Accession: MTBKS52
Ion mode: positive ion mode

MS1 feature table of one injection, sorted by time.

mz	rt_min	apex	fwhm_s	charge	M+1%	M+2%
186.959	4.14	2.9e1	4	-	-	-
603.066	4.15	2.7e1	4	-	-	-
102.099	4.15	8.1e0	4	-	-	-
566.630	4.16	3.7e1	4	-	-	-
1184.116	4.16	3.6e1	3	1	71	-
330.544	4.16	3.5e1	2	-	-	-
1130.220	4.16	2.5e1	3	-	-	-
773.144	4.16	1.4e1	4	-	-	-
156.961	4.16	7.7e0	4	-	-	-
667.026	4.17	1.4e1	5	-	-	-
331.541	4.17	1.4e1	4	-	-	-
900.084	4.17	1.4e1	3	-	-	-
605.048	4.17	5.1e0	4	-	-	-
139.033	4.19	6.1e0	4	-	-	-
130.012	4.20	1.5e1	4	-	-	-
597.138	4.21	4.6e1	4	-	-	-
169.981	4.21	1.0e1	4	-	-	-
757.164	4.22	2.9e1	7	-	-	-
110.023	4.22	1.6e1	5	-	-	-
159.964	4.22	9.1e0	4	-	-	-
111.987	4.23	2.2e1	6	-	-	-
112.965	4.23	1.3e1	13	-	-	-
158.008	4.24	4.5e1	5	-	-	-
186.958	4.25	3.7e1	4	-	-	-
156.974	4.25	1.5e1	4	-	-	-
145.931	4.25	1.4e1	5	-	-	-
241.883	4.25	9.1e0	5	-	-	-
237.186	4.27	3.0e1	3	-	-	-
112.021	4.27	1.5e1	9	-	-	-
634.087	4.28	1.6e1	3	-	-	-
487.009	4.28	8.7e0	4	-	-	-
651.040	4.29	4.7e1	2	-	-	-
946.088	4.29	1.7e1	3	-	-	-
598.867	4.30	2.3e1	5	-	-	-
337.047	4.30	1.0e1	3	-	-	-
115.974	4.31	9.1e0	3	-	-	-
169.982	4.33	1.5e1	5	-	-	-
111.525	4.33	8.1e0	7	-	-	-
143.044	4.33	8.1e0	5	-	-	-
130.016	4.34	1.6e1	3	-	-	-
102.019	4.34	1.5e1	15	-	-	-
741.157	4.36	2.2e1	5	-	-	-
186.959	4.37	4.7e1	3	-	-	-
115.969	4.37	1.3e1	4	-	-	-
110.026	4.37	1.3e1	5	-	-	-
130.010	4.38	1.0e1	3	-	-	-
611.124	4.39	2.5e1	6	-	-	-
147.050	4.39	2.2e1	3	-	-	-
100.514	4.39	8.3e0	9	-	-	-
143.964	4.39	7.1e0	5	-	-	-
515.990	4.39	6.1e0	4	-	-	-
771.150	4.40	3.6e1	4	-	-	-
665.043	4.41	2.4e1	4	-	-	-
664.042	4.41	3.0e1	5	-	-	-
801.139	4.42	3.8e1	2	-	-	-
842.070	4.42	2.2e1	3	-	-	-
802.129	4.42	1.7e1	3	-	-	-
630.411	4.42	1.6e1	3	-	-	-
657.120	4.42	1.4e1	4	-	-	-
341.031	4.43	9.1e0	5	-	-	-
219.097	4.44	3.0e1	3	-	-	-
579.139	4.46	3.9e1	3	-	-	-
117.938	4.46	7.5e0	5	-	-	-
159.973	4.46	7.0e0	4	-	-	-
114.974	4.46	1.5e1	8	-	-	-
111.530	4.48	8.1e0	5	-	-	-
158.006	4.50	3.8e1	35	-	-	-
112.961	4.50	1.0e1	3	-	-	-
110.019	4.51	1.0e1	3	-	-	-
112.020	4.52	1.9e1	14	-	-	-
169.974	4.52	1.7e1	4	-	-	-
241.883	4.52	1.1e1	4	-	-	-
143.047	4.52	8.1e0	3	-	-	-
597.145	4.52	1.1e1	2	-	-	-
111.985	4.53	1.5e1	12	-	-	-
139.989	4.55	1.1e1	4	-	-	-
577.130	4.57	1.9e1	5	-	-	-
757.141	4.57	4.5e1	2	-	-	-
609.131	4.58	2.2e1	2	-	-	-
115.971	4.60	1.4e1	5	-	-	-
141.963	4.61	4.9e1	13	-	-	-
347.157	4.62	4.4e1	4	-	-	-
163.135	4.63	2.7e1	2	-	-	-
145.934	4.63	1.4e1	4	-	-	-
159.969	4.63	1.1e1	5	-	-	-
581.115	4.63	2.8e1	4	-	-	-
577.120	4.63	2.3e1	6	-	-	-
114.970	4.63	1.0e1	7	-	-	-
241.886	4.63	8.1e0	5	-	-	-
156.965	4.64	1.1e1	5	-	-	-
669.122	4.65	4.7e1	4	-	-	-
102.016	4.65	1.2e1	5	-	-	-
526.072	4.65	8.1e0	5	-	-	-
594.108	4.66	2.3e1	4	-	-	-
552.204	4.66	7.1e0	5	-	-	-
147.046	4.68	4.6e1	5	-	-	-
115.967	4.68	1.7e1	4	-	-	-
156.970	4.68	1.1e1	4	-	-	-
138.978	4.68	5.7e0	6	-	-	-
182.967	4.69	1.5e1	3	-	-	-
